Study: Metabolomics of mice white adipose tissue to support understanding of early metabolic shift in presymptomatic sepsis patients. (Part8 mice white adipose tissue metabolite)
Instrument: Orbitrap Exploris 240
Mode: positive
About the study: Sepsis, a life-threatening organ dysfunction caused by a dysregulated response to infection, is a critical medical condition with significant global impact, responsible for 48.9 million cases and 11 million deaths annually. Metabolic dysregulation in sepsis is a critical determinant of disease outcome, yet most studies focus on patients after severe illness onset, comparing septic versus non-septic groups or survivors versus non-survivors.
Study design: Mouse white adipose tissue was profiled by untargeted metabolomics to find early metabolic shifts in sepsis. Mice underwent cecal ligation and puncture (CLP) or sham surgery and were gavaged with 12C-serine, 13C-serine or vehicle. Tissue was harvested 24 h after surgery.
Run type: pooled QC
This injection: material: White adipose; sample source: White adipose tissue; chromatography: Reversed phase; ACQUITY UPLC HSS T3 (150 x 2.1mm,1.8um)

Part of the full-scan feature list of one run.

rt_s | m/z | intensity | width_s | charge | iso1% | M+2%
381 | 183.102 | 3.9e5 | 5 | - | - | -
381 | 794.413 | 3.0e5 | 3 | - | - | -
381 | 259.105 | 2.7e5 | 3 | - | - | -
381 | 953.294 | 2.3e5 | 3 | - | - | -
381 | 269.095 | 2.0e5 | 3 | - | - | -
381 | 794.747 | 1.9e5 | 3 | - | - | -
381 | 952.893 | 1.8e5 | 3 | - | - | -
381 | 239.137 | 1.7e5 | 5 | - | - | -
381 | 165.091 | 1.2e5 | 7 | - | - | -
381 | 953.695 | 1.0e5 | 3 | - | - | -
381 | 569.976 | 4.3e5 | 3 | 3 | 99 | -
381 | 418.265 | 2.6e5 | 3 | - | - | -
381 | 172.133 | 2.1e5 | 4 | - | - | -
381 | 763.956 | 2.1e5 | 3 | - | - | -
381 | 450.614 | 2.0e5 | 3 | 3 | 74 | -
381 | 764.208 | 1.4e5 | 2 | - | - | -
381 | 540.029 | 8.9e4 | 8 | - | - | -
381 | 149.023 | 8.4e4 | 5 | - | - | -
381 | 393.213 | 8.3e4 | 3 | - | - | -
382 | 503.325 | 5.3e5 | 3 | - | - | -
382 | 597.355 | 3.8e5 | 3 | - | - | -
382 | 252.166 | 3.6e5 | 3 | - | - | -
382 | 597.104 | 3.2e5 | 3 | 2 | 92 | -
382 | 573.813 | 3.0e5 | 3 | 1 | 25 | -
382 | 156.138 | 2.2e5 | 3 | - | - | -
382 | 726.894 | 2.2e5 | 3 | 2 | 89 | -
382 | 577.299 | 1.8e5 | 3 | - | - | -
382 | 505.322 | 1.8e5 | 3 | - | - | -
382 | 795.804 | 1.8e5 | 3 | 3 | 170 | -
382 | 167.107 | 1.7e5 | 21 | - | - | -
382 | 671.390 | 1.4e5 | 3 | - | - | -
382 | 696.372 | 1.2e5 | 3 | 3 | 106 | -
382 | 225.110 | 1.1e5 | 9 | - | - | -
382 | 436.237 | 9.7e4 | 3 | - | - | -
382 | 395.727 | 8.8e4 | 3 | - | - | -
382 | 141.102 | 7.6e4 | 66 | - | - | -
382 | 112.112 | 7.0e4 | 3 | - | - | -
383 | 265.155 | 5.5e5 | 3 | - | - | -
383 | 461.926 | 1.8e5 | 3 | 3 | 80 | -
383 | 287.081 | 1.2e5 | 3 | - | - | -
383 | 665.713 | 9.9e4 | 3 | - | - | -
383 | 398.194 | 8.4e4 | 4 | - | - | -
383 | 500.355 | 7.6e4 | 4 | - | - | -
383 | 632.304 | 4.9e5 | 3 | - | - | -
383 | 188.152 | 4.8e5 | 3 | - | - | -
383 | 416.228 | 4.6e5 | 3 | 1 | 31 | -
383 | 253.164 | 4.4e5 | 3 | - | - | -
383 | 395.750 | 3.8e5 | 3 | 2 | 45 | -
383 | 416.213 | 2.8e5 | 3 | - | - | -
383 | 333.156 | 2.2e5 | 3 | - | - | -
383 | 102.091 | 1.5e5 | 10 | - | - | -
383 | 329.150 | 1.5e5 | 3 | - | - | -
383 | 403.219 | 8.1e4 | 3 | - | - | -
383 | 199.096 | 7.7e4 | 19 | - | - | -
384 | 634.315 | 4.3e5 | 3 | 3 | 91 | -
384 | 393.745 | 1.7e5 | 3 | - | - | -
385 | 574.649 | 3.9e5 | 3 | 3 | 99 | -
385 | 657.887 | 2.1e5 | 3 | - | - | -
385 | 419.775 | 1.8e5 | 3 | 2 | 46 | -
385 | 202.084 | 1.7e5 | 3 | - | - | -
385 | 658.137 | 1.6e5 | 3 | - | - | -
385 | 687.333 | 1.4e5 | 3 | - | - | -
385 | 163.075 | 1.4e5 | 3 | - | - | -
385 | 756.418 | 1.4e5 | 2 | - | - | -
385 | 121.065 | 8.1e4 | 5 | - | - | -
385 | 567.564 | 7.7e4 | 3 | - | - | -
385 | 454.769 | 7.6e4 | 3 | - | - | -
385 | 175.090 | 7.0e4 | 43 | - | - | -
385 | 302.207 | 2.2e5 | 5 | - | - | -
385 | 306.145 | 2.0e5 | 3 | - | - | -
385 | 317.093 | 1.9e5 | 3 | - | - | -
385 | 487.266 | 1.8e5 | 3 | - | - | -
385 | 740.099 | 1.6e5 | 3 | 3 | 82 | -
385 | 324.189 | 1.5e5 | 3 | - | - | -
385 | 729.415 | 1.4e5 | 6 | - | - | -
385 | 649.341 | 1.3e5 | 4 | - | - | -
385 | 278.233 | 1.2e5 | 4 | - | - | -
386 | 559.314 | 6.6e5 | 3 | 3 | 92 | -
386 | 358.222 | 3.0e5 | 3 | - | - | -
386 | 614.998 | 2.3e5 | 3 | - | - | -
386 | 703.380 | 1.5e5 | 3 | - | - | -
386 | 805.472 | 1.3e5 | 3 | 2 | 91 | -
386 | 211.144 | 1.2e5 | 5 | - | - | -
386 | 691.863 | 1.1e5 | 3 | - | - | -
386 | 645.284 | 1.1e5 | 3 | 3 | 102 | -
387 | 767.946 | 7.2e5 | 3 | 2 | 79 | -
387 | 346.216 | 3.2e5 | 3 | - | - | -
387 | 129.055 | 2.3e5 | 3 | - | - | -
387 | 672.009 | 2.3e5 | 3 | 3 | 102 | -
387 | 180.066 | 2.1e5 | 3 | - | - | -
387 | 728.365 | 1.8e5 | 4 | 3 | 78 | -
387 | 703.128 | 1.6e5 | 3 | - | - | -
387 | 101.060 | 1.6e5 | 4 | - | - | -
387 | 374.239 | 1.4e5 | 4 | - | - | -
387 | 109.065 | 1.2e5 | 4 | - | - | -
387 | 664.341 | 1.1e5 | 5 | - | - | -
387 | 638.987 | 1.1e5 | 3 | - | - | -
387 | 702.878 | 1.0e5 | 3 | - | - | -
387 | 430.209 | 8.8e4 | 3 | - | - | -
387 | 469.301 | 7.7e4 | 3 | - | - | -
387 | 104.071 | 5.8e5 | 3 | - | - | -
387 | 830.423 | 5.7e5 | 3 | 1 | 14 | -
387 | 202.180 | 3.8e5 | 3 | - | - | -
387 | 432.739 | 3.7e5 | 3 | 2 | 56 | -
387 | 830.675 | 3.5e5 | 3 | - | - | -
387 | 432.990 | 3.3e5 | 3 | - | - | -
387 | 81.070 | 2.8e5 | 3 | - | - | -
387 | 550.333 | 2.7e5 | 3 | 2 | 56 | -
387 | 127.075 | 2.0e5 | 4 | - | - | -
387 | 664.740 | 1.5e5 | 3 | - | - | -
387 | 831.174 | 1.3e5 | 3 | - | - | -
387 | 216.123 | 1.2e5 | 3 | - | - | -
387 | 188.128 | 1.2e5 | 3 | - | - | -
387 | 316.223 | 1.1e5 | 4 | - | - | -
387 | 462.291 | 9.2e4 | 3 | - | - | -
388 | 583.377 | 5.6e5 | 5 | 2 | 78 | -
388 | 733.902 | 4.9e5 | 3 | 2 | 83 | -
388 | 421.256 | 3.4e5 | 3 | - | - | -
388 | 253.165 | 2.9e5 | 3 | - | - | -
388 | 156.102 | 2.7e5 | 3 | - | - | -
388 | 389.588 | 2.6e5 | 5 | 3 | 44 | -
388 | 270.191 | 1.6e5 | 3 | - | - | -
388 | 848.182 | 1.4e5 | 3 | - | - | -
388 | 706.387 | 1.1e5 | 3 | - | - | -
388 | 744.894 | 1.1e5 | 3 | - | - | -
388 | 174.112 | 1.0e5 | 3 | - | - | -
388 | 139.075 | 8.9e4 | 17 | - | - | -
388 | 196.094 | 7.3e4 | 3 | - | - | -
389 | 658.360 | 2.7e5 | 3 | - | - | -
389 | 650.359 | 2.0e5 | 2 | 3 | 88 | -
389 | 460.239 | 1.7e5 | 3 | - | - | -
389 | 328.197 | 1.7e5 | 3 | - | - | -
389 | 359.228 | 1.6e5 | 5 | - | - | -
389 | 612.327 | 1.0e5 | 3 | - | - | -
389 | 804.829 | 7.9e4 | 3 | - | - | -
389 | 205.083 | 7.7e5 | 4 | 1 | 12 | -
389 | 371.228 | 6.7e5 | 3 | - | - | -
389 | 573.817 | 5.4e5 | 3 | 2 | 66 | -
389 | 276.134 | 3.7e5 | 3 | - | - | -
389 | 450.761 | 2.6e5 | 3 | - | - | -
389 | 575.806 | 2.6e5 | 3 | 2 | 43 | -
389 | 158.118 | 1.5e5 | 6 | - | - | -
389 | 564.314 | 1.3e5 | 3 | - | - | -
389 | 222.149 | 1.1e5 | 5 | - | - | -
389 | 624.344 | 1.0e5 | 3 | - | - | -
390 | 430.244 | 6.9e5 | 3 | - | - | -
390 | 536.299 | 2.9e5 | 3 | - | - | -
390 | 559.672 | 2.7e5 | 3 | 3 | 86 | -
390 | 200.128 | 9.3e4 | 9 | - | - | -
390 | 179.128 | 8.8e4 | 7 | - | - | -
390 | 611.802 | 7.2e4 | 3 | - | - | -
390 | 218.139 | 7.1e4 | 4 | - | - | -
391 | 472.324 | 4.6e5 | 3 | - | - | -
391 | 145.086 | 3.9e5 | 3 | - | - | -
391 | 185.078 | 2.6e5 | 3 | - | - | -
391 | 646.034 | 2.5e5 | 3 | 3 | 93 | -
391 | 683.854 | 2.4e5 | 3 | 2 | 73 | -
391 | 249.157 | 9.7e4 | 3 | - | - | -
391 | 191.128 | 9.3e4 | 4 | - | - | -
391 | 83.060 | 7.4e4 | 65 | - | - | -
391 | 446.260 | 6.3e5 | 3 | 1 | 21 | -
391 | 586.831 | 5.7e5 | 3 | 2 | 60 | -
391 | 387.260 | 4.0e5 | 5 | - | - | -
391 | 243.170 | 3.8e5 | 3 | - | - | -
391 | 414.249 | 3.4e5 | 3 | - | - | -
391 | 665.289 | 3.1e5 | 3 | 2 | 69 | -
391 | 401.287 | 2.1e5 | 3 | - | - | -
391 | 636.357 | 1.8e5 | 3 | 3 | 79 | -
391 | 666.430 | 1.6e5 | 2 | - | - | -
391 | 657.677 | 8.1e4 | 7 | 3 | 91 | -
392 | 174.149 | 6.8e5 | 3 | - | - | -
392 | 287.137 | 3.3e5 | 3 | - | - | -
392 | 297.127 | 3.0e5 | 3 | - | - | -
392 | 334.177 | 2.0e5 | 4 | - | - | -
392 | 297.191 | 1.7e5 | 3 | - | - | -
392 | 166.086 | 1.4e5 | 3 | - | - | -
392 | 99.044 | 1.3e5 | 8 | - | - | -
392 | 160.133 | 1.2e5 | 3 | - | - | -
392 | 409.242 | 1.1e5 | 4 | - | - | -
392 | 357.214 | 7.8e4 | 3 | - | - | -
392 | 673.355 | 7.6e4 | 3 | - | - | -
393 | 702.373 | 5.5e5 | 3 | 2 | 78 | -
393 | 791.398 | 3.8e5 | 3 | 2 | 63 | -
393 | 791.147 | 2.5e5 | 3 | 2 | 113 | -
393 | 787.912 | 1.8e5 | 3 | - | - | -
393 | 418.265 | 1.5e5 | 4 | - | - | -
393 | 408.213 | 1.3e5 | 2 | - | - | -
393 | 217.107 | 1.2e5 | 5 | - | - | -
393 | 154.123 | 1.0e5 | 3 | - | - | -
393 | 503.325 | 6.0e5 | 3 | 1 | 31 | 33
393 | 252.166 | 5.7e5 | 3 | 2 | 32 | -
393 | 372.202 | 3.7e5 | 3 | - | - | -
393 | 195.088 | 2.7e5 | 3 | - | - | -
393 | 253.164 | 2.4e5 | 3 | - | - | -
393 | 670.342 | 2.0e5 | 4 | - | - | -
393 | 213.073 | 1.5e5 | 3 | - | - | -
393 | 390.921 | 1.4e5 | 3 | - | - | -
393 | 345.213 | 1.2e5 | 7 | - | - | -
393 | 197.081 | 7.0e4 | 3 | - | - | -
394 | 631.204 | 5.2e5 | 3 | - | - | -
394 | 631.036 | 4.4e5 | 3 | 3 | 84 | -
394 | 478.272 | 4.4e5 | 3 | 2 | 46 | -
394 | 757.243 | 2.9e5 | 3 | - | - | -
394 | 757.042 | 2.8e5 | 3 | - | - | -
394 | 631.537 | 2.6e5 | 3 | - | - | -
394 | 893.787 | 2.6e5 | 3 | - | - | -
394 | 757.444 | 2.1e5 | 3 | - | - | -
394 | 894.121 | 1.9e5 | 3 | - | - | -
394 | 630.870 | 1.7e5 | 3 | - | - | -
394 | 541.175 | 1.7e5 | 3 | - | - | -
394 | 541.032 | 1.5e5 | 3 | - | - | -
394 | 894.457 | 1.5e5 | 3 | - | - | -
394 | 756.841 | 1.4e5 | 3 | - | - | -
394 | 620.334 | 1.4e5 | 3 | 2 | 59 | -
394 | 541.462 | 7.6e4 | 3 | - | - | -
395 | 251.139 | 5.1e5 | 3 | - | - | -
395 | 231.170 | 4.3e5 | 3 | - | - | -
395 | 332.218 | 3.2e5 | 3 | - | - | -
395 | 415.253 | 1.6e5 | 3 | - | - | -
395 | 519.801 | 1.2e5 | 4 | - | - | -
395 | 314.850 | 1.0e5 | 52 | - | - | -
395 | 541.318 | 8.0e4 | 3 | - | - | -
395 | 130.963 | 7.7e4 | 113 | - | - | -
395 | 410.194 | 7.3e4 | 3 | - | - | -
395 | 329.150 | 5.7e5 | 3 | - | - | -
395 | 243.170 | 4.5e5 | 3 | - | - | -
395 | 558.832 | 1.8e5 | 3 | - | - | -
395 | 359.211 | 1.6e5 | 3 | - | - | -
395 | 260.160 | 1.2e5 | 4 | - | - | -
395 | 772.437 | 9.8e4 | 5 | - | - | -
395 | 772.661 | 8.6e4 | 3 | - | - | -
396 | 490.286 | 5.5e5 | 3 | 1 | 24 | -
396 | 511.793 | 5.1e5 | 3 | 2 | 51 | -
396 | 302.207 | 2.8e5 | 3 | - | - | -
396 | 86.096 | 2.6e5 | 4 | - | - | -
396 | 314.217 | 2.4e5 | 3 | - | - | -
396 | 267.168 | 2.3e5 | 3 | - | - | -
396 | 372.223 | 2.1e5 | 3 | - | - | -
396 | 489.275 | 1.9e5 | 3 | - | - | -
396 | 417.235 | 1.5e5 | 3 | - | - | -
396 | 500.764 | 1.4e5 | 3 | - | - | -
396 | 772.549 | 1.1e5 | 3 | - | - | -
396 | 118.979 | 7.9e4 | 81 | - | - | -
396 | 128.107 | 7.6e4 | 154 | - | - | -
397 | 331.989 | 8.1e5 | 3 | 3 | 69 | -
397 | 274.176 | 4.3e5 | 3 | - | - | -
397 | 336.192 | 4.1e5 | 3 | - | - | -
397 | 373.281 | 3.4e5 | 5 | - | - | -
397 | 497.480 | 3.0e5 | 3 | 2 | 83 | -
397 | 358.174 | 2.6e5 | 3 | - | - | -
397 | 433.748 | 2.5e5 | 3 | - | - | -
397 | 478.266 | 2.3e5 | 3 | - | - | -
397 | 225.160 | 2.3e5 | 4 | - | - | -
397 | 848.767 | 2.3e5 | 3 | 3 | 129 | -
397 | 581.334 | 2.2e5 | 3 | 3 | 88 | -
397 | 418.209 | 1.9e5 | 3 | - | - | -
397 | 637.078 | 1.8e5 | 3 | - | - | -
397 | 519.782 | 1.6e5 | 3 | - | - | -
397 | 782.218 | 1.6e5 | 3 | - | - | -
397 | 393.213 | 1.5e5 | 3 | - | - | -
397 | 257.150 | 1.4e5 | 3 | - | - | -
397 | 636.826 | 1.3e5 | 5 | 2 | 116 | -
397 | 716.894 | 1.3e5 | 4 | 2 | 73 | -
397 | 782.109 | 1.3e5 | 3 | - | - | -
397 | 781.995 | 1.2e5 | 3 | - | - | -
397 | 97.065 | 1.0e5 | 15 | - | - | -
397 | 152.107 | 7.7e4 | 7 | - | - | -
397 | 90.977 | 7.4e4 | 20 | - | - | -
397 | 187.096 | 5.1e5 | 3 | - | - | -
397 | 518.801 | 3.4e5 | 3 | 2 | 57 | -
397 | 171.102 | 2.7e5 | 3 | - | - | -
397 | 233.149 | 2.2e5 | 4 | - | - | -
397 | 209.078 | 2.1e5 | 3 | - | - | -
397 | 153.091 | 1.4e5 | 3 | - | - | -
397 | 495.767 | 1.4e5 | 3 | - | - | -
397 | 88.968 | 1.3e5 | 130 | - | - | -
397 | 123.080 | 1.3e5 | 4 | - | - | -
397 | 151.075 | 1.2e5 | 5 | - | - | -
397 | 99.080 | 9.5e4 | 9 | - | - | -
397 | 155.107 | 8.9e4 | 9 | - | - | -
398 | 125.096 | 1.3e5 | 8 | - | - | -
398 | 568.847 | 1.3e5 | 3 | - | - | -
398 | 394.257 | 8.5e4 | 3 | - | - | -
399 | 328.223 | 7.3e5 | 2 | - | - | -
399 | 635.351 | 4.3e5 | 3 | - | - | -
399 | 483.981 | 3.1e5 | 7 | - | - | -
399 | 316.223 | 3.0e5 | 7 | - | - | -
399 | 158.027 | 2.0e5 | 109 | - | - | -
400 | 181.059 | 8.4e5 | 3 | - | - | -
400 | 850.716 | 5.1e5 | 3 | - | - | -
400 | 604.985 | 4.9e5 | 3 | - | - | -
400 | 373.245 | 4.6e5 | 4 | - | - | -
400 | 584.303 | 4.2e5 | 3 | - | - | -
400 | 724.966 | 3.7e5 | 5 | - | - | -
400 | 116.986 | 2.7e5 | 9 | - | - | -
400 | 104.963 | 2.6e5 | 111 | - | - | -
400 | 354.285 | 2.6e5 | 12 | - | - | -
400 | 164.985 | 2.0e5 | 5 | - | - | -
400 | 111.080 | 2.0e5 | 11 | - | - | -
401 | 534.312 | 6.9e5 | 3 | - | - | -
401 | 260.081 | 4.3e5 | 3 | - | - | -
401 | 199.126 | 2.1e5 | 17 | - | - | -
401 | 872.783 | 5.5e5 | 3 | - | - | -
401 | 828.706 | 5.1e5 | 3 | - | - | -
401 | 483.647 | 3.4e5 | 6 | - | - | -
401 | 143.107 | 2.6e5 | 19 | - | - | -
401 | 239.136 | 2.4e5 | 4 | - | - | -
402 | 582.559 | 7.1e5 | 2 | 2 | 101 | -
402 | 226.081 | 6.1e5 | 2 | - | - | -
402 | 674.051 | 3.1e5 | 2 | - | - | -
402 | 358.244 | 2.8e5 | 5 | - | - | -
402 | 360.195 | 2.3e5 | 3 | - | - | -
402 | 583.312 | 2.0e5 | 2 | - | - | -
403 | 412.210 | 6.9e5 | 3 | - | - | -
403 | 267.180 | 3.8e5 | 6 | - | - | -
403 | 165.091 | 1.5e5 | 7 | - | - | -
403 | 490.795 | 1.5e5 | 3 | - | - | -
403 | 275.113 | 7.9e5 | 6 | - | - | -
403 | 73.065 | 2.6e5 | 5 | - | - | -
403 | 594.877 | 1.7e5 | 3 | - | - | -
403 | 687.405 | 1.6e5 | 5 | - | - | -
403 | 129.091 | 1.2e5 | 3 | - | - | -
403 | 83.085 | 9.4e4 | 10 | - | - | -
403 | 144.065 | 8.9e4 | 11 | - | - | -
403 | 283.175 | 8.2e4 | 10 | - | - | -
404 | 186.149 | 6.7e5 | 3 | - | - | -
404 | 713.422 | 6.1e5 | 3 | 1 | 37 | -
404 | 240.180 | 6.0e5 | 3 | - | - | -
404 | 315.105 | 4.8e5 | 7 | - | - | -
404 | 578.339 | 3.8e5 | 3 | - | - | -
404 | 223.154 | 3.5e5 | 7 | - | - | -
404 | 393.755 | 3.4e5 | 4 | 2 | 38 | -
404 | 534.636 | 3.4e5 | 3 | 3 | 84 | -
404 | 306.191 | 3.1e5 | 3 | - | - | -
404 | 407.265 | 2.1e5 | 3 | - | - | -
404 | 524.830 | 1.6e5 | 3 | - | - | -
404 | 227.022 | 1.4e5 | 6 | - | - | -
404 | 96.044 | 1.2e5 | 11 | - | - | -
404 | 136.062 | 8.9e4 | 10 | - | - | -
405 | 206.154 | 4.7e5 | 3 | - | - | -
405 | 648.862 | 3.1e5 | 5 | - | - | -
405 | 151.112 | 1.2e5 | 7 | - | - | -
405 | 133.086 | 9.9e4 | 10 | - | - | -
405 | 85.065 | 9.3e4 | 10 | - | - | -
405 | 340.260 | 5.5e5 | 3 | - | - | -
405 | 123.117 | 3.7e5 | 3 | - | - | -
405 | 310.150 | 3.4e5 | 5 | - | - | -
405 | 518.291 | 3.2e5 | 3 | - | - | -
405 | 107.085 | 2.9e5 | 5 | - | - | -
405 | 460.276 | 2.4e5 | 3 | - | - | -
405 | 209.115 | 1.9e5 | 3 | - | - | -
405 | 243.170 | 1.4e5 | 4 | - | - | -
405 | 169.122 | 1.4e5 | 4 | - | - | -
405 | 132.102 | 1.3e5 | 11 | - | - | -
405 | 180.102 | 1.1e5 | 4 | - | - | -
405 | 155.154 | 1.1e5 | 11 | - | - | -
405 | 83.060 | 8.4e4 | 10 | - | - | -
405 | 90.091 | 8.4e4 | 9 | - | - | -
406 | 193.143 | 5.3e5 | 6 | - | - | -
406 | 707.913 | 2.0e5 | 3 | - | - | -
406 | 707.978 | 1.7e5 | 5 | - | - | -
406 | 187.096 | 1.7e5 | 4 | - | - | -
406 | 731.712 | 1.0e5 | 4 | - | - | -
406 | 119.959 | 9.6e4 | 11 | - | - | -
406 | 120.102 | 7.8e4 | 9 | - | - | -
407 | 606.315 | 4.2e5 | 3 | 2 | 64 | -
407 | 782.955 | 4.1e5 | 3 | - | - | -
407 | 783.098 | 4.0e5 | 3 | - | - | -
407 | 233.102 | 4.0e5 | 5 | - | - | -
407 | 913.278 | 3.9e5 | 3 | - | - | -
407 | 782.669 | 3.6e5 | 3 | - | - | -
407 | 913.445 | 3.0e5 | 3 | - | - | -
407 | 435.272 | 2.9e5 | 3 | - | - | -
407 | 117.091 | 2.4e5 | 7 | - | - | -
407 | 293.123 | 2.2e5 | 5 | - | - | -
407 | 362.208 | 1.7e5 | 3 | - | - | -
407 | 819.413 | 1.7e5 | 3 | - | - | -
407 | 738.374 | 1.3e5 | 4 | - | - | -
407 | 117.055 | 1.1e5 | 7 | - | - | -
407 | 276.116 | 1.1e5 | 5 | - | - | -
407 | 173.080 | 1.1e5 | 5 | - | - | -
407 | 181.122 | 7.6e4 | 9 | - | - | -
407 | 530.330 | 4.7e5 | 3 | - | - | -
407 | 346.324 | 3.7e5 | 3 | 3 | 56 | -
407 | 522.304 | 3.6e5 | 2 | - | - | -
407 | 311.686 | 2.3e5 | 3 | - | - | -
407 | 764.409 | 2.0e5 | 4 | - | - | -
407 | 506.784 | 1.4e5 | 3 | - | - | -
407 | 304.176 | 1.1e5 | 11 | - | - | -
407 | 382.837 | 7.3e4 | 9 | - | - | -
408 | 489.766 | 8.1e5 | 3 | - | - | -
408 | 401.276 | 6.5e5 | 3 | - | - | -
408 | 698.864 | 5.9e5 | 3 | - | - | -
408 | 699.114 | 4.7e5 | 3 | - | - | -
408 | 215.125 | 3.5e5 | 5 | - | - | -
408 | 698.614 | 3.0e5 | 3 | - | - | -
408 | 699.364 | 2.4e5 | 3 | - | - | -
408 | 931.148 | 2.4e5 | 3 | 3 | 142 | -
408 | 423.258 | 2.4e5 | 3 | - | - | -
408 | 88.021 | 1.9e5 | 3 | - | - | -
